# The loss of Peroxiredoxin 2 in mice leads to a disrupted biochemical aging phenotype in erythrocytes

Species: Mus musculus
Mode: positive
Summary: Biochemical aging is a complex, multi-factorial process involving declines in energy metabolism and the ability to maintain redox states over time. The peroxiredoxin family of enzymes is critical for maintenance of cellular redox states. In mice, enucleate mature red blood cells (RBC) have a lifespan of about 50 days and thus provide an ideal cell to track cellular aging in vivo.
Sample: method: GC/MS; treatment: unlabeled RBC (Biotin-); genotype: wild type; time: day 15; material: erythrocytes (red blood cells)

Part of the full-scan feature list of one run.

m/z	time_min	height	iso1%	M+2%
188.2	6.42	7.9e4	-	-
140.4	6.42	6.7e4	-	-
100.8	6.42	6.4e4	-	-
216.1	6.43	1.3e5	-	-
100.1	6.43	8.4e4	-	-
59.1	6.43	1.1e5	-	-
149.1	6.43	1.0e5	-	-
66.1	6.43	8.1e4	-	-
139.9	6.43	7.3e4	-	-
131.1	6.43	6.5e4	-	-
58.2	6.45	6.8e4	-	-
430.2	6.45	6.4e4	-	-
341.1	6.45	1.7e5	-	-
56.1	6.45	1.4e5	-	-
342.2	6.45	6.9e4	-	-
325.2	6.45	6.7e4	-	-
190.4	6.45	6.3e4	-	-
112.2	6.45	1.6e5	-	-
224.2	6.45	1.1e5	24	-
299.1	6.45	1.1e5	-	-
192.2	6.45	9.5e4	-	-
68.2	6.45	9.0e4	-	-
429.2	6.45	7.2e4	-	-
324.8	6.45	7.1e4	-	-
98.3	6.45	6.7e4	-	-
193.1	6.45	6.2e4	-	-
282.3	6.47	7.5e4	-	-
120.1	6.47	7.0e4	-	-
71.9	6.48	8.8e4	-	-
148.1	6.48	1.4e5	-	-
96.1	6.48	7.0e4	-	-
132.9	6.48	9.9e4	-	-
86.1	6.49	7.2e4	-	-
248.3	6.49	6.3e4	-	-
175.2	6.49	1.0e5	-	-
144.4	6.49	8.6e4	-	-
145.7	6.50	1.1e5	-	-
146.6	6.52	1.2e5	-	-
76.1	6.52	8.9e4	-	-
206.2	6.54	1.1e5	-	-
78.1	6.54	6.4e4	-	-
55.1	6.55	7.3e4	-	-
72.3	6.55	1.7e5	-	-
120.0	6.55	6.9e4	-	-
148.7	6.55	6.5e4	-	-
133.2	6.57	9.1e4	-	-
281.1	6.58	1.5e5	-	-
145.1	6.58	6.2e4	-	-
191.2	6.58	1.2e5	-	-
281.4	6.58	1.0e5	-	-
170.2	6.58	8.9e4	-	-
193.1	6.58	8.5e4	-	-
149.1	6.58	1.1e5	-	-
188.2	6.58	8.4e4	-	-
260.2	6.60	6.2e4	-	-
148.1	6.61	1.0e5	-	-
209.1	6.61	9.5e4	-	-
206.6	6.61	1.7e5	-	-
192.1	6.65	1.2e5	-	-
71.7	6.65	6.3e4	-	-
206.4	6.66	9.7e4	-	-
132.7	6.66	6.6e4	-	-
69.8	6.67	8.3e4	-	-
115.0	6.67	6.2e4	-	-
146.7	6.67	1.3e5	-	-
96.3	6.67	9.7e4	-	-
78.3	6.70	6.1e4	-	-
76.8	6.70	1.6e5	-	-
146.0	6.74	8.1e4	-	-
410.2	6.75	1.3e5	43	11
160.1	6.75	1.2e5	-	-
205.1	6.75	8.6e4	-	-
189.1	6.75	7.9e4	-	-
211.2	6.75	7.5e4	-	-
149.0	6.75	6.5e4	-	-
179.0	6.75	6.0e4	-	-
186.3	6.75	1.8e5	-	-
144.1	6.75	1.8e5	-	-
70.1	6.75	1.6e5	-	-
281.3	6.75	1.6e5	-	-
59.2	6.75	8.1e4	-	-
71.1	6.75	8.1e4	-	-
193.1	6.75	7.6e4	-	-
225.2	6.75	7.3e4	-	-
151.0	6.75	7.2e4	-	-
116.1	6.75	7.1e4	-	-
187.2	6.75	7.0e4	-	-
159.2	6.75	6.8e4	-	-
234.1	6.75	6.8e4	-	-
221.1	6.75	6.2e4	-	-
322.2	6.75	6.0e4	-	-
146.6	6.75	1.9e5	-	-
295.2	6.75	1.8e5	-	-
282.3	6.76	6.0e4	-	-
74.1	6.77	2.1e5	-	-
299.1	6.77	1.6e5	-	-
279.2	6.77	1.3e5	-	-
205.4	6.77	1.1e5	-	-
296.2	6.77	9.8e4	-	-
168.2	6.77	9.0e4	-	-
71.7	6.77	8.1e4	-	-
100.0	6.77	6.9e4	-	-
298.2	6.77	6.6e4	-	-
120.0	6.77	6.2e4	-	-
297.3	6.77	6.1e4	-	-
77.0	6.77	2.2e5	-	-
206.1	6.77	1.8e5	-	-
191.1	6.77	1.4e5	-	-
186.2	6.78	2.3e5	-	-
66.0	6.78	7.2e4	-	-
70.1	6.78	1.8e5	-	-
145.3	6.78	7.2e4	-	-
160.2	6.78	6.9e4	-	-
100.2	6.78	6.6e4	-	-
56.1	6.78	6.5e4	-	-
68.9	6.78	1.3e5	-	-
188.2	6.79	1.1e5	-	-
96.0	6.80	6.4e4	-	-
192.2	6.82	8.4e4	-	-
86.2	6.82	7.1e4	-	-
132.9	6.83	6.3e4	-	-
131.1	6.83	6.0e4	-	-
245.2	6.84	1.2e5	16	-
188.2	6.84	6.7e4	-	-
58.1	6.85	6.6e4	-	-
299.3	6.85	1.1e5	-	-
96.2	6.85	7.3e4	-	-
146.3	6.86	8.5e4	-	-
205.2	6.86	8.1e4	-	-
281.8	6.86	9.6e4	-	-
206.1	6.86	6.4e4	-	-
206.7	6.87	1.4e5	-	-
66.1	6.87	7.0e4	-	-
267.2	6.87	6.6e4	24	-
188.1	6.87	6.4e4	-	-
144.2	6.87	1.1e5	-	-
280.6	6.88	6.1e4	-	-
192.6	6.89	9.3e4	-	-
202.7	6.90	6.2e4	-	-
133.1	6.90	2.4e5	-	-
99.1	6.90	8.8e4	-	-
201.9	6.90	8.7e4	-	-
134.1	6.90	7.9e4	-	-
216.4	6.90	2.3e5	-	-
278.2	6.90	2.2e5	-	-
116.1	6.90	1.6e5	-	-
117.0	6.90	1.2e5	-	-
71.1	6.90	1.1e5	-	-
132.1	6.90	1.0e5	-	-
189.2	6.90	9.9e4	-	-
101.1	6.90	9.5e4	-	-
114.1	6.90	9.4e4	-	-
190.1	6.90	9.3e4	-	-
306.2	6.90	7.3e4	-	-
200.4	6.90	7.3e4	-	-
115.1	6.90	7.3e4	-	-
201.3	6.90	6.5e4	-	-
59.1	6.91	2.2e5	10	23
146.5	6.91	2.0e5	-	-
240.4	6.91	1.7e5	-	-
255.0	6.91	1.7e5	-	-
131.0	6.91	1.5e5	-	-
167.1	6.91	1.1e5	18	-
158.1	6.91	8.7e4	-	-
58.0	6.91	8.4e4	-	-
98.5	6.91	7.4e4	-	-
103.2	6.91	6.5e4	-	-
130.2	6.91	6.4e4	-	-
57.1	6.91	6.3e4	-	-
182.2	6.91	1.1e5	-	-
239.1	6.91	1.1e5	-	-
76.0	6.91	1.0e5	-	-
70.1	6.91	9.2e4	-	-
55.1	6.91	6.1e4	-	-
85.2	6.91	6.0e4	-	-
128.1	6.91	6.0e4	-	-
239.8	6.92	2.3e5	-	-
86.3	6.92	8.8e4	-	-
148.7	6.92	7.7e4	-	-
112.5	6.92	6.3e4	-	-
113.2	6.92	2.1e5	-	-
56.0	6.92	6.3e4	-	-
96.1	6.92	8.1e4	-	-
117.1	6.93	7.1e4	-	-
215.3	6.94	7.9e4	-	-
133.2	6.94	9.4e4	-	-
198.2	6.95	7.0e4	-	-
206.7	6.95	2.1e5	-	-
221.2	6.95	1.4e5	-	-
255.3	6.96	6.5e4	21	-
191.1	6.96	8.6e4	-	-
146.1	6.96	6.9e4	-	-
78.2	7.00	6.3e4	-	-
146.6	7.03	1.7e5	-	-
115.1	7.03	7.8e4	-	-
130.6	7.03	6.7e4	-	-
58.1	7.03	1.9e5	-	-
126.2	7.03	1.0e5	-	-
98.2	7.03	9.8e4	-	-
117.1	7.03	9.2e4	15	-
59.0	7.03	8.4e4	-	-
85.9	7.03	6.1e4	-	-
100.2	7.04	1.1e5	-	-
51.1	7.04	6.8e4	-	-
70.2	7.04	6.0e4	-	-
68.7	7.04	1.3e5	-	-
131.2	7.04	6.5e4	-	-
188.1	7.05	7.1e4	20	-
76.1	7.05	9.1e4	-	-
155.2	7.08	7.8e4	-	-
99.2	7.08	7.5e4	-	-
149.2	7.08	7.4e4	-	-
71.3	7.08	7.5e4	-	-
97.4	7.08	6.2e4	-	-
56.1	7.09	1.3e5	-	-
188.2	7.09	8.6e4	-	-
120.1	7.09	8.0e4	-	-
95.6	7.09	6.0e4	-	-
112.2	7.10	2.7e5	14	17
77.1	7.10	2.3e5	-	-
96.1	7.10	1.7e5	-	-
146.2	7.10	1.1e5	-	-
191.0	7.10	6.8e4	-	-
111.1	7.10	6.3e4	-	-
76.9	7.10	1.7e5	-	-
133.0	7.10	1.2e5	-	-
131.1	7.10	9.7e4	-	-
66.2	7.10	7.9e4	-	-
220.2	7.10	1.8e5	-	-
292.3	7.10	1.2e5	23	-
100.0	7.10	1.2e5	-	-
57.1	7.10	1.1e5	-	-
59.1	7.10	1.0e5	-	-
206.4	7.10	9.3e4	-	-
191.3	7.10	7.4e4	-	-
132.1	7.10	7.2e4	-	-
116.3	7.11	7.6e4	-	-
290.8	7.11	6.9e4	-	-
128.1	7.11	6.7e4	-	-
72.5	7.11	2.5e5	-	-
148.1	7.11	1.3e5	-	-
221.2	7.11	1.1e5	-	-
117.9	7.12	7.5e4	-	-
355.3	7.12	6.3e4	-	-
146.7	7.14	1.8e5	-	-
192.2	7.14	7.6e4	-	-
188.0	7.16	7.0e4	-	-
188.2	7.17	6.9e4	-	-
148.0	7.18	6.8e4	-	-
190.1	7.18	6.5e4	-	-
146.7	7.19	1.4e5	-	-
74.1	7.20	7.0e4	-	-
191.2	7.21	1.1e5	-	-
149.2	7.27	6.6e4	-	-
146.3	7.29	8.2e4	-	-
206.2	7.29	8.2e4	-	-
209.0	7.29	9.6e4	-	-
208.1	7.30	1.3e5	-	-
192.1	7.30	8.5e4	-	-
133.3	7.30	7.3e4	-	-
114.2	7.31	6.0e4	-	-
206.6	7.32	1.4e5	-	-
255.2	7.32	8.4e4	-	-
270.3	7.32	6.5e4	-	-
193.2	7.32	6.2e4	-	-
269.3	7.32	8.6e4	-	-
74.1	7.33	9.5e4	-	-
66.2	7.34	6.5e4	-	-
299.2	7.34	6.3e4	-	-
132.8	7.36	6.2e4	-	-
209.1	7.37	8.4e4	-	-
66.0	7.37	6.2e4	-	-
244.3	7.39	2.5e5	-	-
156.2	7.39	7.0e4	-	-
110.3	7.40	1.1e5	14	14
124.3	7.40	1.0e5	-	-
70.2	7.40	1.0e5	-	-
68.2	7.40	9.3e4	-	-
192.1	7.40	7.3e4	-	-
59.1	7.40	6.2e4	-	-
125.0	7.41	2.2e5	-	-
56.1	7.41	1.7e5	-	-
55.2	7.41	1.0e5	-	-
96.1	7.41	1.0e5	-	-
74.0	7.41	7.8e4	-	-
144.2	7.41	6.6e4	-	-
98.2	7.41	6.4e4	-	-
146.6	7.41	1.8e5	-	-
97.2	7.41	6.1e4	-	-
74.5	7.42	1.1e5	-	-
281.4	7.42	6.0e4	-	-
192.2	7.43	7.8e4	-	-
149.2	7.44	6.5e4	-	-
72.2	7.44	1.2e5	-	-
146.1	7.44	8.1e4	-	-
96.0	7.44	7.8e4	-	-
206.3	7.46	7.2e4	-	-
76.5	7.49	6.7e4	-	-
148.1	7.51	8.8e4	-	-
281.2	7.51	1.1e5	-	-
96.1	7.52	6.2e4	-	-
205.6	7.53	7.1e4	-	-
120.1	7.54	6.7e4	-	-
147.9	7.54	7.4e4	-	-
170.1	7.56	6.6e4	-	-
191.1	7.57	1.2e5	-	-
133.0	7.58	6.5e4	-	-
206.3	7.58	6.4e4	-	-
74.1	7.60	1.1e5	-	-
120.1	7.62	6.7e4	-	-
68.8	7.63	1.0e5	-	-
96.1	7.63	7.1e4	-	-
69.0	7.64	1.2e5	-	-
252.2	7.65	1.2e5	-	-
148.9	7.66	6.5e4	-	-
174.0	7.66	7.5e4	-	-
66.1	7.66	6.1e4	-	-
230.2	7.66	2.7e5	16	12
146.2	7.66	1.5e5	-	-
188.2	7.66	8.0e4	-	-
70.0	7.66	7.4e4	-	-
229.3	7.67	1.2e5	-	-
206.0	7.67	8.2e4	-	-
145.6	7.67	8.2e4	-	-
133.1	7.67	6.9e4	-	-
204.6	7.68	6.9e4	-	-
115.2	7.68	6.4e4	-	-
163.1	7.69	1.7e5	19	-
162.5	7.69	6.9e4	-	-
96.2	7.69	6.6e4	-	-
146.1	7.74	1.1e5	-	-
58.1	7.74	9.7e4	-	-
70.2	7.74	9.1e4	-	-
71.1	7.74	2.7e5	-	-
72.1	7.74	2.2e5	-	-
76.1	7.74	1.0e5	-	-
160.3	7.74	8.1e4	-	-
148.1	7.75	1.1e5	-	-
193.2	7.75	8.2e4	-	-
327.0	7.75	6.5e4	-	-
280.9	7.76	1.8e5	-	-
282.2	7.76	7.3e4	-	-
205.3	7.76	6.6e4	-	-
177.0	7.80	7.6e4	-	-
221.4	7.81	7.3e4	-	-
266.4	7.81	7.0e4	-	-
265.2	7.81	1.8e5	-	-
150.1	7.81	1.2e5	-	-
131.0	7.81	1.0e5	-	-
58.1	7.81	6.8e4	-	-
84.2	7.81	6.6e4	-	-
145.9	7.82	8.6e4	-	-
189.4	7.82	2.3e5	-	-
117.1	7.82	1.3e5	-	-
56.2	7.82	1.2e5	-	-
89.1	7.82	1.0e5	-	-
59.1	7.82	7.6e4	-	-
78.0	7.83	2.7e5	-	-
104.1	7.83	1.8e5	-	-
55.1	7.83	1.6e5	-	-
119.2	7.83	1.5e5	-	-
69.0	7.83	1.4e5	-	-
168.1	7.83	1.2e5	-	-
285.2	7.83	1.1e5	-	-
120.1	7.83	1.0e5	-	-
70.0	7.83	7.4e4	-	-
188.3	7.83	7.2e4	-	-
71.1	7.83	7.1e4	-	-
267.2	7.83	6.8e4	-	-
52.1	7.83	6.2e4	-	-
66.0	7.83	6.1e4	-	-
90.0	7.83	2.3e5	-	-
79.1	7.83	1.3e5	-	-
103.1	7.83	7.4e4	-	-
51.2	7.83	6.6e4	-	-
369.2	7.83	6.1e4	-	-
96.0	7.85	6.7e4	-	-
170.2	7.86	2.6e5	20	-
72.4	7.87	2.5e5	-	-
132.3	7.87	7.2e4	-	-
193.2	7.87	7.1e4	-	-
233.1	7.88	2.8e5	13	-
133.1	7.88	1.8e5	-	-
191.1	7.88	1.3e5	-	-
206.3	7.88	1.1e5	-	-
175.1	7.88	1.0e5	-	-
131.1	7.88	9.8e4	-	-
71.4	7.88	9.6e4	-	-
221.2	7.88	8.8e4	-	-
192.3	7.88	7.7e4	-	-
59.1	7.88	7.1e4	-	-
145.2	7.88	6.3e4	-	-
217.1	7.88	6.0e4	-	-
146.2	7.88	1.6e5	-	-
245.1	7.88	1.6e5	16	-
55.1	7.88	1.5e5	-	-
189.2	7.88	1.4e5	-	-
190.0	7.88	8.1e4	-	-
265.2	7.88	7.4e4	-	-
101.1	7.88	7.2e4	-	-
